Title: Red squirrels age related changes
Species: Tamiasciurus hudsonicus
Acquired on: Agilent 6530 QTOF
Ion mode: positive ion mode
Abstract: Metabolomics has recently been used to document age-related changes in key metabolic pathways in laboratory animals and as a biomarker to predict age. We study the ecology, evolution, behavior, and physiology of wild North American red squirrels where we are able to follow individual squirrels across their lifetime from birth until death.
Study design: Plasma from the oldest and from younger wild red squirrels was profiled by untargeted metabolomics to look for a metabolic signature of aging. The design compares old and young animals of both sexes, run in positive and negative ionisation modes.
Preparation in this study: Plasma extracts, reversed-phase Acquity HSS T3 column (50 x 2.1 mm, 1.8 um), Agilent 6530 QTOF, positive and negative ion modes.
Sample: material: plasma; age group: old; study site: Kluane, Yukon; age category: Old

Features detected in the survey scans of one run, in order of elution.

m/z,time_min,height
141.006,0.50,5.6e3
126.986,0.50,3.9e3
128.019,0.51,8.1e3
114.987,0.51,7.5e3
167.013,0.51,6.2e3
68.983,0.51,5.9e3
142.032,0.51,5.7e3
66.019,0.51,5.2e3
225.987,0.52,7.8e3
224.991,0.52,6.6e3
239.967,0.52,3.8e3
198.940,0.52,3.4e3
265.015,0.52,3.2e3
116.071,0.52,1.4e4
130.086,0.52,1.1e4
115.086,0.52,6.7e3
203.223,0.52,5.7e3
146.164,0.53,1.4e4
64.016,0.53,9.0e3
272.944,0.54,1.8e4
408.918,0.54,1.6e4
204.956,0.54,1.2e4
340.931,0.54,9.6e3
476.907,0.54,8.6e3
612.883,0.54,8.5e3
544.896,0.54,8.2e3
680.869,0.54,7.8e3
169.094,0.54,6.9e3
155.078,0.54,6.3e3
288.921,0.54,4.1e3
424.893,0.54,3.9e3
274.942,0.54,3.1e3
327.051,0.55,9.1e3
748.855,0.55,8.2e3
816.842,0.55,6.9e3
313.035,0.55,6.5e3
531.013,0.55,3.9e3
516.996,0.55,3.8e3
259.062,0.55,3.0e3
463.025,0.55,2.9e3
974.811,0.56,1.7e4
446.887,0.56,1.1e4
378.901,0.56,1.1e4
736.855,0.56,8.4e3
872.829,0.56,7.2e3
514.874,0.56,6.5e3
174.937,0.56,5.8e3
106.950,0.56,5.7e3
582.862,0.56,4.9e3
310.912,0.56,4.3e3
244.923,0.56,3.2e3
420.884,0.57,1.5e4
488.872,0.57,1.2e4
164.919,0.57,9.2e3
352.898,0.57,1.7e4
177.060,0.57,9.2e3
344.867,0.57,6.2e3
148.934,0.57,6.0e3
208.890,0.58,1.6e4
392.796,0.58,7.2e3
334.836,0.58,4.3e3
332.839,0.58,4.1e3
222.869,0.58,4.1e3
460.784,0.58,4.0e3
518.743,0.58,3.7e3
452.750,0.58,3.6e3
394.794,0.58,3.1e3
219.082,0.59,8.9e3
264.852,0.59,6.8e3
138.905,0.59,6.7e3
440.725,0.59,4.5e3
324.808,0.59,4.4e3
380.771,0.59,3.3e3
384.764,0.59,3.1e3
120.003,0.59,3.0e3
348.079,0.60,1.6e4
197.100,0.60,7.1e3
382.767,0.60,4.8e3
442.723,0.60,3.2e3
266.848,0.61,7.3e3
390.798,0.61,5.4e3
140.903,0.61,4.8e3
322.810,0.61,3.6e3
82.945,0.62,2.0e4
96.921,0.62,7.5e3
782.439,0.63,3.1e3
59.056,0.64,4.2e3
58.049,0.64,3.4e3
114.045,0.65,1.1e4
241.080,0.65,8.3e3
150.054,0.66,1.4e4
172.034,0.66,4.8e3
127.017,0.66,3.0e3
217.044,0.67,7.0e3
164.068,0.67,5.2e3
195.139,0.67,1.1e4
361.139,0.67,5.5e3
493.019,0.67,3.3e3
427.074,0.68,1.0e4
423.042,0.68,8.8e3
449.055,0.68,7.1e3
381.056,0.68,6.9e3
594.177,0.68,6.3e3
425.038,0.68,4.1e3
471.039,0.68,3.8e3
171.046,0.68,3.2e3
198.084,0.72,4.4e3
339.074,0.72,3.9e3
129.018,0.73,1.4e4
258.979,0.73,1.2e4
395.002,0.73,9.0e3
351.037,0.73,7.2e3
235.164,0.73,6.5e3
416.982,0.73,5.4e3
197.088,0.73,4.3e3
609.006,0.73,3.2e3
310.112,0.73,3.2e3
665.014,0.74,1.5e4
472.988,0.74,1.5e4
193.151,0.74,1.4e4
373.017,0.74,1.4e4
175.112,0.74,1.3e4
686.996,0.74,1.2e4
901.006,0.74,8.4e3
169.055,0.74,8.3e3
252.970,0.74,7.6e3
417.057,0.74,7.4e3
922.995,0.74,7.4e3
708.976,0.74,6.7e3
316.936,0.74,6.5e3
643.031,0.74,6.4e3
879.022,0.74,5.7e3
147.025,0.74,5.6e3
587.023,0.74,4.9e3
494.969,0.74,4.3e3
466.980,0.74,4.2e3
730.962,0.74,3.7e3
114.063,0.74,3.6e3
90.054,0.74,3.0e3
439.041,0.75,1.2e4
169.058,0.75,7.1e3
944.967,0.75,3.2e3
225.035,0.78,4.3e3
180.997,0.79,6.6e3
339.090,0.82,3.0e3
160.131,0.82,1.5e4
194.023,0.82,5.7e3
157.010,0.82,4.0e3
172.040,0.83,1.3e4
276.108,0.83,4.7e3
247.018,0.83,3.6e3
164.921,0.83,3.4e3
197.005,0.84,3.8e3
286.121,0.85,1.7e4
175.003,0.85,1.3e4
160.095,0.85,8.7e3
217.067,0.85,6.4e3
219.024,0.85,6.2e3
113.024,0.85,3.9e3
91.039,0.85,3.8e3
308.103,0.86,7.8e3
233.982,0.86,4.4e3
170.068,0.86,4.0e3
247.198,0.86,3.5e3
143.117,0.87,3.4e3
174.038,0.87,7.2e3
354.079,0.87,3.3e3
84.044,0.88,1.0e4
254.119,0.88,9.2e3
162.052,0.88,6.0e3
155.041,0.88,4.7e3
142.939,0.88,3.9e3
261.094,0.88,3.6e3
259.093,0.88,2.9e3
55.055,0.89,1.4e4
219.097,0.90,6.5e3
289.213,0.91,5.2e3
190.994,0.92,4.4e3
139.050,0.93,1.4e4
189.123,0.93,6.2e3
186.107,0.93,4.3e3
214.068,0.93,3.8e3
76.039,0.93,3.1e3
267.059,0.94,9.1e3
295.065,0.95,1.5e4
174.050,0.96,6.6e3
266.123,0.96,6.5e3
226.051,0.97,6.6e3
184.083,0.97,6.2e3
229.035,0.97,4.1e3
158.117,0.97,4.3e3
233.986,0.97,3.7e3
212.054,0.97,3.0e3
233.011,0.98,3.9e3
157.047,0.99,6.1e3
286.093,1.00,8.6e3
166.062,1.00,7.9e3
180.995,1.00,6.6e3
56.051,1.00,5.1e3
123.045,1.00,4.4e3
102.056,1.00,4.3e3
303.228,1.00,4.2e3
91.041,1.00,3.1e3
231.098,1.01,2.0e4
128.107,1.01,1.8e4
95.011,1.02,1.9e4
65.007,1.02,1.1e4
169.038,1.02,1.0e4
73.029,1.02,8.6e3
280.139,1.02,3.1e3
373.024,1.03,5.4e3
132.077,1.03,5.3e3
55.019,1.03,4.4e3
114.057,1.03,3.8e3
236.999,1.04,1.4e4
351.044,1.04,8.3e3
230.994,1.04,5.0e3
58.066,1.04,3.2e3
168.099,1.05,7.8e3
116.106,1.05,5.6e3
429.028,1.05,4.4e3
407.043,1.05,3.3e3
193.036,1.05,3.1e3
210.062,1.06,4.2e3
347.978,1.06,3.1e3
147.012,1.07,1.3e4
122.016,1.07,6.0e3
229.031,1.07,5.1e3
156.071,1.07,3.7e3
197.986,1.07,5.9e3
202.592,1.08,1.3e4
273.084,1.09,6.1e3
194.079,1.10,1.5e4
296.068,1.11,3.3e3
148.102,1.12,6.1e3
186.142,1.12,3.5e3
143.033,1.13,7.8e3
202.108,1.13,6.1e3
162.113,1.15,3.4e3
266.187,1.16,4.0e3
172.042,1.17,1.5e4
427.110,1.17,1.5e4
139.051,1.19,1.5e4
141.959,1.19,7.8e3
188.039,1.20,3.4e3
152.034,1.22,1.6e4
84.046,1.22,7.1e3
125.987,1.22,3.9e3
148.097,1.22,6.9e3
76.040,1.22,3.7e3
157.044,1.23,3.1e3
107.071,1.24,3.4e3
290.135,1.25,5.2e3
192.071,1.27,3.0e3
114.056,1.27,4.1e3
132.072,1.28,7.7e3
233.112,1.28,6.5e3
88.040,1.29,9.6e3
140.068,1.29,5.6e3
162.110,1.29,3.7e3
147.003,1.30,1.0e4
147.074,1.30,8.6e3
204.130,1.30,7.9e3
229.030,1.30,4.5e3
197.984,1.31,7.9e3
229.155,1.33,1.9e4
218.138,1.33,1.3e4
147.041,1.33,9.4e3
472.145,1.33,4.2e3
230.154,1.33,2.9e3
307.047,1.34,1.8e4
123.044,1.34,1.1e4
575.126,1.34,9.6e3
119.049,1.34,6.0e3
167.067,1.34,3.4e3
450.162,1.35,1.1e4
247.050,1.37,4.4e3
200.000,1.37,3.2e3
233.059,1.37,5.8e3
188.127,1.37,5.2e3
351.097,1.37,4.8e3
124.030,1.37,4.3e3
263.022,1.37,3.7e3
267.059,1.38,6.6e3
337.111,1.38,3.0e3
113.035,1.39,9.8e3
307.585,1.39,6.3e3
149.019,1.39,5.3e3
171.063,1.39,3.1e3
613.160,1.40,7.4e3
276.103,1.41,4.3e3
221.092,1.41,3.8e3
160.128,1.42,3.4e3
144.102,1.47,9.5e3
69.070,1.47,6.9e3
241.154,1.47,3.7e3
200.127,1.47,4.9e3
147.075,1.50,6.3e3
408.149,1.52,5.3e3
233.111,1.52,3.6e3
231.084,1.52,1.7e4
499.164,1.52,7.1e3
307.045,1.53,1.4e4
176.070,1.54,5.9e3
151.043,1.58,3.1e3
432.156,1.62,3.8e3
164.076,1.63,2.9e3
447.189,1.65,4.6e3
218.139,1.66,1.7e4
210.080,1.69,6.2e3
146.079,1.69,3.2e3
183.067,1.70,3.2e3
232.063,1.71,9.9e3
130.077,1.72,5.8e3
215.027,1.72,3.1e3
105.528,1.72,3.0e3
141.064,1.73,3.3e3
222.085,1.73,3.1e3
262.164,1.75,3.4e3
128.070,1.79,3.4e3
385.195,1.81,3.2e3
221.092,1.82,9.0e3
499.165,1.82,8.0e3
175.048,1.83,1.5e4
293.243,1.83,7.8e3
203.079,1.83,6.0e3
136.044,1.83,5.7e3
154.057,1.84,1.2e4
443.129,1.85,8.1e3
166.049,1.85,5.1e3
216.123,1.86,1.1e4
422.111,1.87,4.1e3
552.180,1.87,1.2e4
353.041,1.87,3.5e3
294.155,1.88,9.3e3
561.155,1.88,4.4e3
556.142,1.88,3.6e3
211.087,1.90,7.9e3
428.262,1.90,5.8e3
276.144,1.90,2.9e3
147.075,1.91,4.1e3
214.636,1.92,4.4e3
186.059,1.92,3.4e3
130.088,1.96,3.4e3
194.117,1.98,3.1e3
202.052,2.01,7.2e3
180.069,2.01,3.2e3
262.165,2.02,7.8e3
203.055,2.02,6.2e3
212.092,2.05,5.3e3
126.974,2.05,3.1e3
174.112,2.07,1.0e4
220.101,2.08,4.1e3
189.103,2.12,1.1e4
158.003,2.13,4.4e3
139.039,2.14,4.7e3
147.072,2.14,3.1e3
169.048,2.15,1.6e4
252.123,2.15,6.3e3
101.059,2.17,5.0e3
142.965,2.17,3.0e3
97.969,2.18,3.1e3
145.065,2.21,4.5e3
166.048,2.22,1.0e4
136.075,2.22,5.3e3
374.138,2.22,3.6e3
231.074,2.23,5.1e3
94.065,2.24,6.3e3
232.066,2.24,3.0e3
158.154,2.25,8.8e3
163.085,2.25,3.6e3
289.090,2.26,6.8e3
101.060,2.29,6.3e3
82.990,2.29,4.6e3
141.053,2.30,5.0e3
322.123,2.31,1.9e4
191.046,2.31,7.8e3
169.062,2.32,7.9e3
153.065,2.32,6.7e3
151.096,2.32,4.1e3
367.150,2.33,6.2e3
215.089,2.35,4.7e3
121.051,2.37,1.1e4
185.035,2.38,3.0e3
172.977,2.39,7.4e3
209.050,2.41,9.4e3
231.030,2.42,1.6e4
182.985,2.42,4.5e3
125.058,2.42,4.5e3
279.101,2.42,3.4e3
141.959,2.43,1.8e4
84.960,2.43,5.4e3
291.039,2.50,4.6e3
210.017,2.51,3.6e3
137.013,2.56,5.5e3
247.092,2.56,3.8e3
331.131,2.57,1.5e4
100.081,2.57,8.0e3
103.023,2.57,7.7e3
148.044,2.57,3.4e3
